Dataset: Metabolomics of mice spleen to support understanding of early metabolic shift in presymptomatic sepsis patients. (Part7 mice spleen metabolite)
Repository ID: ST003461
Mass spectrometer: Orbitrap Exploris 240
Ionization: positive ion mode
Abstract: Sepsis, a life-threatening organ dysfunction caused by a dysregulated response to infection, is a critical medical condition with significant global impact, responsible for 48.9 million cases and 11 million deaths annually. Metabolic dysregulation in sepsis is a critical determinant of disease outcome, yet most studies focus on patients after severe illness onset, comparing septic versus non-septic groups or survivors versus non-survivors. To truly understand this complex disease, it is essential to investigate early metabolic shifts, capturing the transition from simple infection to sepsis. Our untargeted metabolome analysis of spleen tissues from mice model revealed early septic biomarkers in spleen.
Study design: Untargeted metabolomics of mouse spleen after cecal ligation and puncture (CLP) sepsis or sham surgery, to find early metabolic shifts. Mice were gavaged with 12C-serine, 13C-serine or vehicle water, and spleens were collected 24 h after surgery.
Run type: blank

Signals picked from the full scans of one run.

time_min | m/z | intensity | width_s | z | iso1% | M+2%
10.86 | 127.112 | 8.7e4 | 37 | - | - | -
10.86 | 369.384 | 8.7e4 | 8 | - | - | -
10.86 | 579.362 | 7.3e4 | 10 | - | - | -
10.86 | 518.812 | 6.8e4 | 21 | - | - | -
10.88 | 336.326 | 3.2e5 | 16 | 1 | 28 | -
10.88 | 358.308 | 1.1e5 | 12 | - | - | -
10.88 | 291.195 | 7.6e4 | 4 | - | - | -
10.88 | 323.916 | 7.5e4 | 12 | - | - | -
10.88 | 193.122 | 7.0e4 | 7 | - | - | -
10.88 | 246.178 | 6.8e4 | 22 | - | - | -
10.88 | 326.147 | 6.4e4 | 9 | - | - | -
10.88 | 172.170 | 6.3e4 | 11 | - | - | -
10.89 | 380.337 | 1.5e5 | 11 | - | - | -
10.89 | 463.342 | 1.4e5 | 5 | - | - | -
10.89 | 281.247 | 1.2e5 | 126 | - | - | -
10.89 | 319.284 | 9.4e4 | 11 | - | - | -
10.89 | 624.442 | 6.9e4 | 8 | - | - | -
10.89 | 215.126 | 6.4e4 | 14 | - | - | -
10.90 | 424.363 | 3.6e5 | 6 | - | - | -
10.90 | 363.310 | 8.4e4 | 4 | - | - | -
10.90 | 804.487 | 8.1e4 | 15 | - | - | -
10.90 | 287.149 | 7.7e4 | 13 | - | - | -
10.90 | 207.174 | 7.3e4 | 5 | - | - | -
10.90 | 98.079 | 6.9e4 | 33 | - | - | -
10.90 | 609.882 | 6.1e4 | 10 | - | - | -
10.91 | 127.075 | 8.5e4 | 12 | - | - | -
10.91 | 86.060 | 7.9e4 | 20 | - | - | -
10.91 | 113.096 | 7.5e4 | 8 | - | - | -
10.91 | 760.463 | 6.9e4 | 9 | - | - | -
10.91 | 257.248 | 6.3e4 | 5 | - | - | -
10.91 | 213.185 | 6.0e4 | 7 | - | - | -
10.92 | 350.947 | 8.4e4 | 12 | - | - | -
10.92 | 702.536 | 8.1e4 | 7 | - | - | -
10.92 | 587.868 | 8.1e4 | 11 | - | - | -
10.92 | 109.065 | 7.4e4 | 10 | - | - | -
10.92 | 135.102 | 6.6e4 | 5 | - | - | -
10.93 | 441.330 | 1.7e5 | 5 | - | - | -
10.93 | 269.211 | 9.2e4 | 5 | - | - | -
10.93 | 189.112 | 7.7e4 | 19 | - | - | -
10.93 | 97.101 | 7.4e4 | 10 | - | - | -
10.93 | 258.214 | 7.4e4 | 18 | - | - | -
10.93 | 139.112 | 7.3e4 | 4 | - | - | -
10.93 | 557.348 | 7.2e4 | 7 | - | - | -
10.93 | 215.070 | 6.1e4 | 3 | - | - | -
10.94 | 512.795 | 8.7e4 | 51 | - | - | -
10.94 | 291.232 | 7.4e4 | 5 | - | - | -
10.94 | 467.301 | 6.5e4 | 10 | - | - | -
10.95 | 540.447 | 4.1e5 | 6 | 1 | 32 | -
10.95 | 558.403 | 8.8e4 | 10 | 2 | 94 | -
10.95 | 415.211 | 7.2e4 | 12 | - | - | -
10.95 | 548.452 | 7.0e4 | 12 | - | - | -
10.95 | 336.311 | 5.8e4 | 6 | - | - | -
10.96 | 620.404 | 2.4e5 | 5 | - | - | -
10.96 | 820.598 | 1.0e5 | 4 | - | - | -
10.96 | 536.390 | 7.9e4 | 5 | - | - | -
10.96 | 253.142 | 6.2e4 | 7 | - | - | -
10.97 | 421.340 | 1.1e5 | 3 | - | - | -
10.97 | 397.304 | 8.4e4 | 3 | - | - | -
10.97 | 89.964 | 6.3e4 | 7 | - | - | -
10.98 | 776.573 | 1.8e5 | 5 | - | - | -
10.98 | 600.698 | 6.9e4 | 10 | - | - | -
10.98 | 327.078 | 6.6e4 | 7 | - | - | -
11.00 | 468.290 | 1.5e5 | 4 | - | - | -
11.00 | 469.295 | 9.9e4 | 11 | - | - | -
11.00 | 514.377 | 9.4e4 | 12 | - | - | -
11.00 | 565.855 | 8.9e4 | 3 | - | - | -
11.00 | 255.158 | 8.7e4 | 99 | - | - | -
11.00 | 72.044 | 8.1e4 | 6 | - | - | -
11.00 | 315.134 | 7.6e4 | 9 | - | - | -
11.00 | 649.304 | 6.7e4 | 7 | - | - | -
11.00 | 153.127 | 5.5e4 | 5 | - | - | -
11.01 | 267.268 | 7.4e4 | 36 | - | - | -
11.01 | 306.300 | 6.4e4 | 3 | - | - | -
11.01 | 445.288 | 6.3e4 | 7 | - | - | -
11.01 | 291.195 | 6.2e4 | 7 | - | - | -
11.02 | 732.547 | 2.9e5 | 5 | 1 | 39 | -
11.02 | 481.817 | 8.7e4 | 22 | - | - | -
11.02 | 187.133 | 8.6e4 | 7 | - | - | -
11.02 | 135.117 | 7.8e4 | 7 | - | - | -
11.02 | 209.190 | 7.3e4 | 18 | - | - | -
11.03 | 470.351 | 9.6e4 | 7 | - | - | -
11.03 | 249.206 | 8.5e4 | 15 | - | - | -
11.03 | 121.101 | 7.7e4 | 6 | - | - | -
11.03 | 296.899 | 7.3e4 | 20 | - | - | -
11.03 | 220.935 | 7.0e4 | 6 | - | - | -
11.03 | 114.066 | 6.2e4 | 7 | - | - | -
11.04 | 688.521 | 4.4e5 | 5 | 1 | 45 | -
11.04 | 255.232 | 3.7e5 | 7 | - | - | -
11.04 | 584.473 | 2.2e5 | 5 | 1 | 31 | -
11.04 | 540.411 | 2.1e5 | 6 | - | - | -
11.04 | 237.221 | 1.7e5 | 6 | - | - | -
11.04 | 492.364 | 1.0e5 | 4 | - | - | -
11.04 | 495.224 | 7.8e4 | 12 | - | - | -
11.04 | 73.969 | 6.7e4 | 5 | - | - | -
11.05 | 664.427 | 1.4e5 | 5 | - | - | -
11.05 | 242.248 | 1.1e5 | 4 | - | - | -
11.05 | 365.303 | 8.3e4 | 18 | - | - | -
11.06 | 125.032 | 8.5e4 | 22 | - | - | -
11.06 | 440.869 | 6.8e4 | 7 | - | - | -
11.07 | 485.306 | 3.4e5 | 6 | - | - | -
11.07 | 952.579 | 2.2e5 | 5 | 1 | 62 | -
11.07 | 496.384 | 1.8e5 | 7 | - | - | -
11.07 | 477.301 | 9.9e4 | 32 | - | - | -
11.07 | 564.359 | 7.7e4 | 13 | - | - | -
11.07 | 439.381 | 7.2e4 | 8 | - | - | -
11.08 | 716.516 | 1.2e5 | 6 | - | - | -
11.08 | 548.452 | 6.9e4 | 4 | - | - | -
11.09 | 628.500 | 8.9e4 | 3 | - | - | -
11.09 | 174.962 | 8.2e4 | 16 | - | - | -
11.09 | 114.055 | 6.3e4 | 5 | - | - | -
11.11 | 908.552 | 3.2e5 | 6 | 1 | 54 | -
11.11 | 429.240 | 1.7e5 | 12 | - | - | -
11.11 | 463.293 | 1.4e5 | 5 | - | - | -
11.11 | 708.456 | 1.1e5 | 4 | - | - | -
11.11 | 286.274 | 9.7e4 | 7 | - | - | -
11.11 | 206.089 | 8.3e4 | 30 | - | - | -
11.11 | 518.812 | 7.7e4 | 5 | - | - | -
11.11 | 243.195 | 7.4e4 | 5 | - | - | -
11.11 | 507.793 | 7.3e4 | 28 | - | - | -
11.11 | 97.101 | 7.2e4 | 16 | - | - | -
11.11 | 163.075 | 6.6e4 | 17 | - | - | -
11.12 | 517.778 | 8.1e4 | 5 | - | - | -
11.13 | 672.489 | 1.6e5 | 5 | - | - | -
11.13 | 452.358 | 1.1e5 | 12 | - | - | -
11.13 | 113.096 | 8.6e4 | 9 | - | - | -
11.13 | 361.222 | 5.5e4 | 8 | - | - | -
11.14 | 358.368 | 2.0e5 | 5 | - | - | -
11.14 | 422.327 | 1.2e5 | 11 | - | - | -
11.14 | 150.027 | 1.1e5 | 106 | - | - | -
11.14 | 467.875 | 8.2e4 | 11 | - | - | -
11.14 | 167.034 | 8.0e4 | 9 | - | - | -
11.14 | 198.185 | 7.7e4 | 12 | - | - | -
11.15 | 864.526 | 4.1e5 | 5 | 1 | 47 | -
11.15 | 71.086 | 3.0e5 | 14 | - | - | -
11.15 | 628.463 | 2.2e5 | 5 | - | - | -
11.15 | 312.362 | 1.8e5 | 9 | - | - | -
11.15 | 352.321 | 9.3e4 | 7 | - | - | -
11.15 | 99.080 | 9.2e4 | 5 | - | - | -
11.15 | 350.947 | 8.4e4 | 4 | - | - | -
11.15 | 246.863 | 7.2e4 | 6 | - | - | -
11.15 | 327.078 | 7.2e4 | 7 | - | - | -
11.15 | 587.868 | 6.5e4 | 3 | - | - | -
11.15 | 213.185 | 5.6e4 | 3 | - | - | -
11.16 | 113.132 | 1.1e5 | 9 | - | - | -
11.16 | 197.154 | 7.6e4 | 19 | - | - | -
11.16 | 479.371 | 6.7e4 | 7 | - | - | -
11.17 | 267.195 | 9.7e4 | 239 | - | - | -
11.17 | 364.834 | 8.8e4 | 41 | - | - | -
11.17 | 543.842 | 8.4e4 | 14 | - | - | -
11.17 | 323.916 | 8.1e4 | 14 | - | - | -
11.17 | 139.075 | 7.8e4 | 13 | - | - | -
11.17 | 471.796 | 7.6e4 | 4 | - | - | -
11.18 | 746.561 | 1.1e5 | 4 | - | - | -
11.18 | 631.393 | 8.3e4 | 7 | - | - | -
11.18 | 760.463 | 7.4e4 | 12 | - | - | -
11.18 | 197.117 | 6.6e4 | 7 | - | - | -
11.19 | 292.285 | 3.6e5 | 5 | - | - | -
11.19 | 624.236 | 8.3e4 | 28 | - | - | -
11.20 | 637.305 | 2.6e5 | 5 | - | - | -
11.20 | 584.437 | 2.3e5 | 6 | - | - | -
11.20 | 297.240 | 2.1e5 | 6 | - | - | -
11.20 | 491.309 | 7.7e4 | 8 | - | - | -
11.20 | 103.050 | 7.3e4 | 7 | - | - | -
11.21 | 659.287 | 3.0e5 | 6 | - | - | -
11.21 | 513.322 | 1.4e5 | 47 | - | - | -
11.21 | 407.337 | 1.2e5 | 4 | - | - | -
11.21 | 512.316 | 1.2e5 | 5 | - | - | -
11.21 | 267.231 | 9.0e4 | 14 | - | - | -
11.21 | 535.335 | 8.8e4 | 8 | - | - | -
11.21 | 249.206 | 8.2e4 | 25 | - | - | -
11.21 | 315.134 | 7.4e4 | 5 | - | - | -
11.21 | 469.296 | 7.1e4 | 5 | - | - | -
11.21 | 187.133 | 6.0e4 | 7 | - | - | -
11.23 | 675.262 | 1.3e5 | 5 | - | - | -
11.23 | 341.267 | 8.4e4 | 3 | - | - | -
11.23 | 70.073 | 7.2e4 | 17 | - | - | -
11.23 | 193.122 | 6.9e4 | 7 | - | - | -
11.23 | 541.414 | 6.5e4 | 3 | - | - | -
11.24 | 776.473 | 4.0e5 | 7 | 1 | 63 | -
11.24 | 679.341 | 8.9e4 | 54 | - | - | -
11.25 | 776.232 | 1.3e5 | 10 | - | - | -
11.25 | 756.554 | 1.1e5 | 51 | - | - | -
11.25 | 139.112 | 8.3e4 | 10 | - | - | -
11.25 | 113.096 | 7.9e4 | 9 | - | - | -
11.25 | 347.125 | 7.0e4 | 9 | - | - | -
11.26 | 203.081 | 1.1e5 | 52 | - | - | -
11.26 | 125.032 | 8.3e4 | 3 | - | - | -
11.26 | 287.149 | 7.2e4 | 12 | - | - | -
11.26 | 215.126 | 6.9e4 | 16 | - | - | -
11.26 | 365.303 | 6.7e4 | 4 | - | - | -
11.26 | 579.361 | 6.3e4 | 3 | - | - | -
11.27 | 732.447 | 3.6e5 | 6 | 1 | 59 | -
11.27 | 183.138 | 9.1e4 | 35 | - | - | -
11.27 | 495.224 | 8.4e4 | 16 | - | - | -
11.27 | 209.190 | 7.9e4 | 8 | - | - | -
11.27 | 804.490 | 6.8e4 | 4 | - | - | -
11.28 | 309.240 | 1.0e5 | 10 | - | - | -
11.29 | 556.342 | 1.4e5 | 5 | - | - | -
11.29 | 564.359 | 7.8e4 | 14 | - | - | -
11.29 | 172.170 | 6.7e4 | 14 | - | - | -
